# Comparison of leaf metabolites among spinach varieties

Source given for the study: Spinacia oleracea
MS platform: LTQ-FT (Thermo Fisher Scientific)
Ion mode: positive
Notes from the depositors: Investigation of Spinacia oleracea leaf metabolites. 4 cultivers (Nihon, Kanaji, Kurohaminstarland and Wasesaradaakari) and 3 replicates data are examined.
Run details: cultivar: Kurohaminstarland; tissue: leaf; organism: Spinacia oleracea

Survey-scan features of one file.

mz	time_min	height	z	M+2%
664.115	7.08	5.4e5	-	-
378.035	7.08	1.1e5	-	-
613.158	7.12	1.9e5	-	-
308.091	7.14	1.5e6	-	-
308.089	7.14	2.6e5	-	-
615.173	7.18	1.1e5	-	-
650.206	7.18	8.2e4	-	-
460.202	7.21	4.5e4	-	-
360.149	7.63	7.5e4	1	-
360.150	7.76	5.4e4	-	-
378.035	8.17	1.4e5	-	-
235.180	8.43	8.3e4	1	-
266.232	8.46	5.4e4	-	-
235.180	8.69	7.7e4	-	-
210.061	8.88	7.1e4	1	-
308.091	8.88	4.9e4	-	-
378.035	8.95	1.5e5	1	29
235.180	8.95	8.3e4	-	-
615.034	8.95	4.9e4	1	-
210.061	8.98	1.3e5	1	-
230.990	8.98	5.6e4	-	-
500.048	9.01	6.8e4	1	-
230.990	9.01	5.4e4	-	-
596.061	9.04	4.8e4	2	-
404.034	9.07	5.9e4	2	-
210.061	9.13	1.4e5	-	-
402.087	9.13	8.0e4	-	-
378.035	9.59	1.3e5	-	-
308.091	9.81	1.3e6	-	-
664.115	9.81	1.7e5	-	-
500.117	9.81	8.2e4	-	-
308.088	9.86	4.7e4	-	-
210.060	9.89	8.0e4	-	-
378.035	9.94	1.4e5	-	-
402.087	9.98	9.6e4	-	-
210.061	10.01	1.7e5	1	-
500.048	10.01	8.5e4	2	-
404.034	10.01	7.3e4	2	-
596.061	10.01	6.5e4	2	-
234.061	10.01	5.1e4	-	-
